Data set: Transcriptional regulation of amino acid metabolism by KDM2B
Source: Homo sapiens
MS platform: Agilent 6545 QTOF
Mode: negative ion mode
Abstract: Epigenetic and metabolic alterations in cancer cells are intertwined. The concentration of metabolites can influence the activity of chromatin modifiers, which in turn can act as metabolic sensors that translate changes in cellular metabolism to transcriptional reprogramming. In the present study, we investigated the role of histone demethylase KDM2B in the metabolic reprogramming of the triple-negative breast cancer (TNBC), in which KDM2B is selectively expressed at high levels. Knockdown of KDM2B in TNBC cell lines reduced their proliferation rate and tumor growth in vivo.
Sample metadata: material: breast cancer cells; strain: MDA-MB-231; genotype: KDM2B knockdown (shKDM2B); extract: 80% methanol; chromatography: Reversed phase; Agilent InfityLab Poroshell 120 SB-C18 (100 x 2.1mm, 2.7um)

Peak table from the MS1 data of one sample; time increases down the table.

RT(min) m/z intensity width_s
11.94 541.0504 5.4e4 24
11.95 296.9975 3.5e5 19
11.95 278.9874 1.2e5 39
11.95 165.0373 8.3e4 126
11.95 515.0353 4.8e4 42
11.95 414.1517 4.4e4 7
11.97 258.1714 1.1e5 5
11.97 461.0067 7.3e4 8
11.98 361.0105 1.9e5 44
11.98 415.0219 1.8e5 137
11.98 259.1549 1.0e5 6
11.98 289.0083 9.9e4 40
11.98 92.9942 8.5e4 11
11.98 273.1345 5.0e4 8
11.99 371.0147 1.6e5 109
11.99 503.2142 1.2e5 6
11.99 215.1282 1.1e5 4
12.00 293.1505 1.8e5 4
12.00 339.1557 1.5e5 4
12.01 343.0035 1.9e5 21
12.02 329.1907 9.8e4 6
12.02 253.0101 5.9e4 24
12.03 279.1270 1.5e5 5
12.03 186.9978 6.3e4 19
12.03 344.9972 6.0e4 2
12.03 491.0177 5.7e4 67
12.03 561.0200 4.5e4 31
12.04 326.9887 3.3e5 34
12.04 320.9983 1.8e5 106
12.04 281.0025 8.1e4 4
12.04 193.0898 7.6e4 5
12.06 343.1587 6.6e4 6
12.07 526.1661 6.0e4 5
12.08 251.0925 2.3e5 5
12.09 300.9916 1.2e5 107
12.09 284.9965 1.0e5 137
12.10 369.0348 1.9e5 20
12.10 459.0483 7.0e4 19
12.10 345.0174 6.9e4 3
12.10 511.0398 4.9e4 8
12.11 228.9896 4.5e4 20
12.12 435.0281 9.0e4 37
12.12 273.1710 4.7e4 3
12.14 215.1282 6.0e4 6
12.14 187.0966 6.0e4 24
12.16 287.1505 2.7e5 5
12.16 222.0847 8.9e4 4
12.17 853.5193 1.3e5 5
12.17 293.0035 5.7e4 74
12.20 269.0856 2.1e5 6
12.20 92.9266 1.1e5 6
12.20 435.0088 1.0e5 4
12.20 505.0337 4.8e4 57
12.21 162.9814 9.1e4 182
12.22 445.0323 1.2e5 123
12.22 489.0210 6.8e4 7
12.23 272.1866 1.2e5 5
12.23 349.0114 8.8e4 110
12.24 241.1444 1.8e5 4
12.27 403.0209 1.3e5 9
12.27 435.0281 9.8e4 4
12.27 407.0161 9.4e4 18
12.28 344.9967 1.1e5 16
12.29 401.0056 1.9e5 80
12.29 282.9826 1.8e5 11
12.29 328.9877 1.3e5 10
12.29 281.0456 9.3e4 23
12.30 335.0135 1.6e5 167
12.30 251.0538 7.5e4 21
12.30 285.1705 5.8e4 19
12.30 533.0267 4.9e4 56
12.32 429.0362 1.4e5 121
12.32 431.0155 1.4e5 137
12.32 466.9978 9.3e4 43
12.32 273.1709 8.7e4 8
12.32 523.0234 5.7e4 55
12.33 370.9605 3.3e5 4
12.33 541.0502 5.5e4 13
12.33 392.0046 4.6e4 104
12.34 411.0469 9.0e4 41
12.35 405.0170 4.0e5 140
12.36 356.9992 2.5e5 49
12.36 346.9951 1.7e5 46
12.36 271.1555 1.5e5 5
12.36 92.9943 8.4e4 11
12.36 185.1176 6.2e4 5
12.36 575.0352 4.8e4 9
12.38 449.0060 1.4e5 101
12.38 315.0074 1.0e5 70
12.38 228.9896 4.3e4 7
12.40 401.0884 4.1e5 3
12.40 268.9854 1.1e5 8
12.40 92.9265 9.4e4 11
12.40 519.0108 5.2e4 76
12.40 547.0228 4.5e4 11
12.40 537.0202 4.5e4 10
12.42 240.9900 1.7e5 16
12.42 370.9945 1.5e5 9
12.42 313.0104 7.8e4 24
12.46 401.0046 1.8e5 106
